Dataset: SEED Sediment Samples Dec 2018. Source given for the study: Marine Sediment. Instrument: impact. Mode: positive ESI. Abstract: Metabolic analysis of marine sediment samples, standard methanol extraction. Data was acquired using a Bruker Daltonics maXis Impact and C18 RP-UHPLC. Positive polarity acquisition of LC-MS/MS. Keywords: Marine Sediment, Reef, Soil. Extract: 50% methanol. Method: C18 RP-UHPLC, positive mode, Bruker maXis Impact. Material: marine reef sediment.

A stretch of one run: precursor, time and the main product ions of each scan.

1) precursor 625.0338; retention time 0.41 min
[622.029[100] / 623.031[18] / 540.006[10] / 477.989[5] / 558.017[3] / 475.995[3] / 393.970[2] / 455.987[2]]

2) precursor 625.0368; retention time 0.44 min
[622.029[100] / 623.032[17] / 540.007[11] / 477.991[5] / 558.017[3] / 475.994[3] / 393.970[2] / 455.989[2]]

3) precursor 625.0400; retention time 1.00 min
[622.029[100] / 623.032[17] / 540.007[11] / 477.989[4] / 558.016[3] / 475.994[3] / 393.969[3] / 455.989[2]]

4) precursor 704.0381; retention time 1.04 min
[644.010[100] / 645.015[13] / 602.025[7] / 603.028[5]]

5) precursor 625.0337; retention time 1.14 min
[622.029[100] / 623.032[18] / 540.006[11] / 477.990[5] / 558.016[4] / 475.993[3] / 393.971[2] / 455.988[2]]

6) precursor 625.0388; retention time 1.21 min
[622.029[100] / 623.032[18] / 540.006[12] / 477.988[4] / 558.016[4] / 475.994[2] / 393.970[2]]

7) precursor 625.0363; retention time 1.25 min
[622.029[100] / 623.032[17] / 540.007[11] / 477.990[4] / 558.016[4] / 475.995[2] / 393.972[2] / 455.986[2]]

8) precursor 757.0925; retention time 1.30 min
[644.011[100] / 136.073[22] / 645.013[18] / 140.067[12]]

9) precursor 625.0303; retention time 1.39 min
[622.029[100] / 623.032[18] / 540.007[11] / 477.990[4] / 558.018[3] / 393.972[2] / 475.993[2] / 455.988[2]]

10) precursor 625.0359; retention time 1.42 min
[622.029[100] / 623.032[17] / 540.006[11] / 477.990[4] / 558.017[4] / 475.994[2] / 393.971[2] / 455.988[2]]

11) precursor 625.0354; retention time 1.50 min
[622.029[100] / 623.032[18] / 540.007[12] / 477.990[5] / 558.017[4] / 393.971[3] / 475.994[3] / 455.987[2]]

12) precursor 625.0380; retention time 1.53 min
[622.029[100] / 623.032[18] / 540.006[12] / 477.990[4] / 558.018[4] / 475.995[2] / 393.971[2] / 455.988[2]]

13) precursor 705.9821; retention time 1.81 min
[644.009[100] / 705.979[19] / 602.021[19] / 645.017[10] / 84.960[6]]

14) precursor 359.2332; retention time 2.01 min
[246.148[100] / 301.143[44] / 283.132[40] / 265.122[30] / 237.145[22] / 311.128[20] / 329.143[14] / 249.155[13] / 247.112[8] / 202.108[7]]

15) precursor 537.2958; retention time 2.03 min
[311.128[100] / 329.138[68] / 301.144[26] / 491.288[20] / 283.132[13] / 249.160[11] / 265.121[11] / 312.132[11] / 330.143[8] / 284.138[5]]

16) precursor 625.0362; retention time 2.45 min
[622.029[100] / 623.032[18] / 540.006[12] / 477.989[5] / 558.018[4] / 393.971[3] / 455.989[2] / 475.994[2]]

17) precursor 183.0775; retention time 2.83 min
[145.017[100] / 100.991[88] / 163.027[57] / 119.002[41] / 139.051[32] / 161.066[22] / 104.032[19] / 98.978[18] / 143.002[16] / 124.989[13]]

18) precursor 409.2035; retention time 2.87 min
[391.193[100] / 409.206[87] / 392.199[19] / 365.144[6] / 390.154[3]]

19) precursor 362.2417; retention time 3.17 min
[362.242[100]]

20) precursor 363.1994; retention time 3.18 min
[363.199[100] / 362.242[30] / 363.243[6]]

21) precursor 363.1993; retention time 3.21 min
[363.200[100] / 362.242[95] / 363.247[19]]

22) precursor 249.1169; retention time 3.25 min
[189.044[100] / 233.069[93] / 145.017[93] / 163.028[78] / 161.065[66] / 207.054[64] / 227.104[57] / 249.116[48] / 100.991[39] / 205.090[37]]

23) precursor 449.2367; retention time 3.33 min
[449.237[100] / 89.060[23] / 133.087[16] / 177.068[10] / 271.140[9]]

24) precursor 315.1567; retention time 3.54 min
[315.156[100] / 233.069[92] / 189.043[70] / 207.054[66] / 277.095[54] / 293.143[50] / 251.079[42] / 145.017[40] / 161.066[35] / 271.131[29]]

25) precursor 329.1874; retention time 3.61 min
[89.060[100] / 133.085[47] / 177.113[29] / 287.144[10] / 217.097[9] / 131.064[9] / 144.079[6] / 90.065[5] / 135.099[5] / 98.987[4]]

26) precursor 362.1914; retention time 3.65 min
[362.191[100] / 359.684[17] / 133.086[13] / 89.061[9] / 177.112[7] / 360.186[7] / 359.184[4] / 337.669[4] / 277.097[4] / 207.056[3]]

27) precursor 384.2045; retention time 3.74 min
[384.204[100] / 89.060[12] / 133.086[9] / 381.698[8] / 177.111[7] / 233.069[4] / 277.094[4] / 189.044[3] / 381.196[3] / 382.198[2]]

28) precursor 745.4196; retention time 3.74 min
[745.419[100] / 133.086[1]]

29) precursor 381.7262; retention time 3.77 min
[89.060[100] / 359.185[87] / 240.120[78] / 249.117[71] / 233.074[66] / 177.112[60] / 133.084[58] / 251.080[51] / 305.163[43]]

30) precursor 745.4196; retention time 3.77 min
[745.418[100] / 743.413[1]]

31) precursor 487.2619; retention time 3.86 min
[487.261[100] / 484.754[13] / 484.259[13] / 437.239[5] / 349.177[5] / 428.238[4] / 422.191[4] / 89.061[4] / 277.096[4] / 393.211[4]]

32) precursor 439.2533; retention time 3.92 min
[89.061[100] / 133.086[78] / 177.112[33] / 144.076[15] / 437.238[13] / 90.061[10] / 221.139[7] / 283.175[7] / 303.139[7] / 87.043[6]]

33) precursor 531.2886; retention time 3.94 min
[531.288[100] / 528.279[9] / 528.782[8] / 89.061[3] / 133.086[3] / 449.235[3] / 529.280[3] / 481.261[3] / 437.238[3] / 349.186[2]]

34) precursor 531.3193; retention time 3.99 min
[494.269[100] / 494.773[57] / 495.271[27] / 133.086[23] / 89.061[20] / 177.112[11] / 495.764[6] / 101.062[5] / 134.091[5] / 145.084[5]]

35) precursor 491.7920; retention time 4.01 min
[133.086[100] / 89.060[64] / 177.113[35] / 144.076[24] / 469.243[16] / 221.140[12] / 166.088[12] / 435.220[10] / 90.065[9] / 189.045[9]]

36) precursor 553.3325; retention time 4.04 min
[516.282[100] / 516.785[71] / 133.086[41] / 517.288[26] / 89.062[24] / 177.114[10] / 517.779[7] / 87.045[5] / 131.069[4] / 425.228[4]]

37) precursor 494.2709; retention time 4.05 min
[133.085[100] / 89.061[84] / 102.068[37] / 124.082[27] / 177.113[21] / 494.269[19] / 73.029[18] / 87.043[15] / 80.055[13] / 134.090[11]]

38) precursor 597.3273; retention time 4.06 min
[597.327[100] / 594.318[8] / 594.821[4] / 89.061[3] / 133.085[2] / 437.236[2] / 595.323[2] / 525.290[2] / 569.315[2] / 481.261[2]]

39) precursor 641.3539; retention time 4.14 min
[641.354[100] / 638.343[6] / 133.086[3] / 638.843[3] / 89.060[3] / 569.310[3] / 177.110[2] / 525.287[2] / 437.235[1] / 481.264[1]]

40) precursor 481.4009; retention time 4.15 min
[481.397[100] / 140.142[41] / 342.267[25] / 123.115[20] / 343.268[9] / 89.059[7] / 478.319[6] / 141.148[5]]

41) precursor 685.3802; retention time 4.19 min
[685.380[100] / 682.372[5] / 682.872[3] / 133.086[3] / 89.060[3] / 569.313[3] / 525.286[2] / 481.261[2] / 613.342[2] / 683.376[1]]

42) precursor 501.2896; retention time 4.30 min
[133.086[100] / 89.060[67] / 177.112[28] / 102.068[19] / 124.081[18] / 145.086[16] / 87.045[15] / 80.055[13] / 90.063[10] / 73.030[7]]

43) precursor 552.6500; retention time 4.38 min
[89.060[100] / 133.086[79] / 177.113[76] / 481.262[32] / 525.287[32] / 80.055[27] / 144.076[25] / 537.291[21] / 102.067[20] / 437.237[19]]

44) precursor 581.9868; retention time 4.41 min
[581.983[100] / 579.978[19] / 580.318[16] / 133.086[14] / 569.310[10] / 144.078[6] / 89.059[6] / 177.113[5] / 493.259[4] / 525.284[4]]

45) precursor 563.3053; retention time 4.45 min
[563.301[100] / 431.177[26] / 425.162[16] / 467.150[9] / 493.147[8] / 426.164[4] / 432.176[4] / 560.404[3] / 89.062[2] / 468.143[2]]

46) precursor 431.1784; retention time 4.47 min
[431.178[100] / 124.937[14] / 287.063[13] / 185.115[4] / 288.065[1]]

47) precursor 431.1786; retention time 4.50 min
[431.178[100] / 124.937[17] / 287.063[14] / 185.114[4] / 288.069[1] / 186.119[1] / 142.945[1] / 313.083[1] / 429.160[1]]

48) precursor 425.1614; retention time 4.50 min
[425.162[100] / 281.047[23] / 299.055[19] / 325.076[9] / 282.045[8] / 317.069[5] / 201.110[4] / 198.964[4] / 175.063[4] / 351.087[3]]

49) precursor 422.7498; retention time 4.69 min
[215.127[100] / 177.086[92] / 207.098[47] / 178.093[40]]

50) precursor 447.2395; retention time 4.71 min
[447.238[100] / 215.128[21] / 361.209[8] / 197.119[7] / 321.121[6] / 89.062[6] / 393.210[6] / 125.094[5] / 273.148[4] / 339.193[4]]

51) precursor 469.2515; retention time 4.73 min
[469.252[100] / 215.129[20] / 216.128[7] / 197.115[6] / 251.143[5] / 295.162[5] / 361.200[4] / 97.100[4] / 125.096[3] / 166.090[3]]

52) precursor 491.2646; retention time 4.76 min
[491.263[100] / 215.127[21] / 361.205[3] / 89.060[3] / 339.157[3] / 218.916[2] / 199.134[2]]

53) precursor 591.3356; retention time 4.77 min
[591.335[100] / 199.133[23] / 215.130[6]]

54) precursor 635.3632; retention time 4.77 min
[635.361[100] / 633.391[4] / 215.131[3] / 632.361[2] / 199.132[2] / 200.133[2]]

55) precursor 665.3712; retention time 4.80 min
[665.370[100] / 622.031[14] / 662.371[5] / 661.859[4] / 663.364[4]]

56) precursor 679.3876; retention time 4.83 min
[679.389[100] / 215.127[6] / 199.134[5] / 676.388[3] / 133.087[2] / 545.169[2] / 527.146[2] / 677.408[2] / 533.162[2] / 546.157[2]]

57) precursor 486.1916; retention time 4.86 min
[149.022[100] / 388.036[53] / 171.007[48] / 143.107[48] / 352.015[34] / 370.025[30] / 389.033[29]]

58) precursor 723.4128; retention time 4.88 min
[723.413[100] / 199.134[14] / 215.128[7] / 133.087[6] / 259.151[2] / 720.410[2] / 177.108[2] / 721.390[2] / 720.902[2] / 153.089[1]]

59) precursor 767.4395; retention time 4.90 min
[767.441[100] / 199.133[11] / 215.127[5] / 133.086[3] / 89.061[2] / 303.177[2] / 764.438[2] / 765.430[1]]

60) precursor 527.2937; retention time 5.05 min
[527.294[100] / 199.132[32] / 525.283[12] / 277.140[8] / 200.138[7] / 240.114[6]]

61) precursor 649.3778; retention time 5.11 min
[649.377[100] / 213.148[19] / 647.364[10] / 199.136[7] / 647.414[6]]

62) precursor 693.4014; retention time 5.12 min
[693.401[100] / 691.393[6] / 213.146[5] / 140.068[2] / 220.941[2]]

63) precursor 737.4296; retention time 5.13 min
[737.432[100] / 213.148[10] / 734.422[3] / 735.420[3]]

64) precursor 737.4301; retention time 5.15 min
[737.430[100] / 213.149[12] / 735.408[4] / 413.173[2]]

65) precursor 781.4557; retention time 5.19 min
[781.455[100] / 213.148[20] / 467.197[5] / 779.438[4]]

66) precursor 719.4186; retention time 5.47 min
[719.418[100] / 716.922[6] / 716.413[6]]

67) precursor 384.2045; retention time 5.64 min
[149.023[100] / 148.040[28] / 166.050[26] / 284.165[23] / 133.029[13] / 137.135[13] / 150.026[12] / 95.086[12] / 121.029[6] / 154.160[6]]

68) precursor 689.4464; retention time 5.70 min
[689.446[100] / 323.258[13] / 687.417[7] / 686.408[5] / 99.081[3] / 177.115[2]]

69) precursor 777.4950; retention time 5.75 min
[777.497[100] / 323.261[8] / 775.472[6] / 774.473[4] / 133.088[1] / 462.241[1] / 324.266[1] / 226.954[1] / 773.457[1] / 89.059[1]]

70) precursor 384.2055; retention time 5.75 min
[149.023[100] / 166.050[16] / 148.038[15] / 137.132[15] / 284.165[11] / 302.175[6] / 121.028[6] / 154.158[6] / 150.025[5] / 175.011[5]]

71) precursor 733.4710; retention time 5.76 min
[733.469[100] / 731.451[21] / 730.440[14] / 323.256[14] / 226.951[5]]

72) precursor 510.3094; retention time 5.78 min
[510.307[100] / 323.260[10] / 508.293[10] / 279.233[9] / 507.297[6] / 81.071[5] / 471.186[5]]

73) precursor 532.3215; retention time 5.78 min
[532.321[100] / 323.258[22] / 530.307[9] / 530.810[8] / 279.233[7] / 440.668[4]]

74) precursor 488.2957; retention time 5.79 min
[488.295[100] / 323.258[27] / 486.278[14] / 277.094[14] / 324.262[10] / 486.783[9] / 107.088[9] / 95.087[8]]

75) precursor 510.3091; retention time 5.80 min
[510.310[100] / 508.294[15] / 323.256[15] / 324.263[9] / 508.797[8] / 279.230[7] / 107.086[7] / 149.135[6]]

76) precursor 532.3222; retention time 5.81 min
[532.322[100] / 323.259[21] / 530.302[16] / 324.263[9] / 530.813[8] / 93.071[6] / 107.088[5] / 131.084[4] / 529.298[4] / 190.166[4]]

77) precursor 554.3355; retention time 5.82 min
[554.334[100] / 323.258[18] / 552.817[10] / 324.260[8] / 226.951[5] / 183.144[4] / 140.069[4] / 216.923[3]]

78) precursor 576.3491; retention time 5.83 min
[576.348[100] / 323.257[17] / 574.832[11] / 279.237[8] / 324.256[7] / 574.333[6]]

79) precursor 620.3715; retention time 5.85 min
[540.007[100] / 477.988[36] / 558.017[29] / 475.993[21] / 393.973[21] / 455.987[16] / 415.972[14] / 541.009[14] / 331.954[13] / 413.978[11]]

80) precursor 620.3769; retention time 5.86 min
[540.006[100] / 477.989[34] / 558.017[26] / 393.971[20] / 455.989[18] / 475.994[17] / 413.979[17] / 415.970[14] / 541.008[11] / 331.953[10]]

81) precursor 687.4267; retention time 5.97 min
[687.429[100] / 685.403[4] / 185.156[2]]

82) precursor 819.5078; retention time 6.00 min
[819.508[100] / 323.258[4] / 321.244[3] / 817.487[3] / 816.473[2] / 80.947[1]]

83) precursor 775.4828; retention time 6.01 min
[775.481[100] / 459.227[11] / 773.450[9] / 772.447[8] / 185.151[8] / 460.226[5] / 133.084[4] / 323.252[4]]

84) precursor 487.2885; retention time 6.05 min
[487.287[100] / 339.252[22] / 484.778[10] / 196.085[10] / 485.277[7]]

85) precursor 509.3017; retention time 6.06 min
[509.299[100] / 339.254[13] / 123.118[9] / 295.227[7] / 340.261[6] / 507.293[6] / 342.263[6] / 133.088[4] / 464.376[4] / 89.059[4]]

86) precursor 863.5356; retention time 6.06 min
[863.533[100] / 323.259[19] / 324.263[6] / 861.471[6] / 860.503[5] / 133.087[5]]

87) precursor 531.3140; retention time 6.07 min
[531.313[100] / 295.227[16] / 277.220[10] / 339.253[10] / 323.262[9] / 119.091[8] / 147.122[7] / 194.933[7] / 128.953[6] / 90.977[6]]

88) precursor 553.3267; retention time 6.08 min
[553.326[100] / 339.249[7] / 277.218[6] / 323.258[6]]

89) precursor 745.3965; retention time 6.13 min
[745.393[100] / 742.942[2]]

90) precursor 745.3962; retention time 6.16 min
[745.393[100] / 89.062[2]]

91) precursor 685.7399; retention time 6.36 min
[685.735[100] / 307.261[18] / 683.402[7] / 320.252[7] / 89.060[7] / 641.714[6] / 656.371[5] / 245.229[5] / 671.060[5] / 683.728[5]]

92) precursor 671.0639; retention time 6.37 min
[671.059[100] / 307.265[37] / 133.087[14] / 669.065[11] / 626.698[11] / 641.369[9] / 525.292[7] / 652.132[7] / 669.362[7]]

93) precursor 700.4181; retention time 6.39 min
[700.414[100] / 307.265[15] / 656.045[11] / 656.386[10] / 133.085[7] / 226.952[7] / 698.411[7] / 698.065[7] / 89.061[6] / 656.718[5]]

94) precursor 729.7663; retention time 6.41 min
[729.764[100] / 307.260[16] / 685.740[12] / 133.087[5] / 685.414[5] / 727.759[5] / 437.234[4] / 657.377[3] / 727.419[3] / 226.951[3]]

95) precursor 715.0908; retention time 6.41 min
[715.090[100] / 307.265[19] / 308.269[8] / 670.732[8] / 671.066[8] / 133.087[7] / 89.061[7] / 713.086[6] / 713.425[6] / 671.395[5]]

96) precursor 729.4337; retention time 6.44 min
[729.436[100] / 685.402[10] / 200.953[7] / 307.269[6] / 685.727[6] / 481.263[5] / 158.965[5] / 726.409[5]]

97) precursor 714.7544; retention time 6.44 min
[714.754[100] / 307.266[23] / 670.731[20] / 712.421[14] / 671.069[11] / 145.084[11] / 711.397[11]]

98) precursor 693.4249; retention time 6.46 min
[693.422[100] / 307.264[12] / 226.948[8] / 690.086[7] / 308.267[7] / 690.415[6] / 323.259[5] / 151.147[5]]

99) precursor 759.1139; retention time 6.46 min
[759.117[100] / 307.260[34] / 140.067[32] / 226.952[28] / 757.452[27] / 715.080[24] / 700.403[22] / 133.086[18] / 89.061[15]]

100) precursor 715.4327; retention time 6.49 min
[715.435[100] / 307.264[9] / 133.086[4] / 690.075[4] / 690.410[3] / 308.267[3] / 89.059[2] / 690.748[2] / 691.076[2] / 177.114[2]]
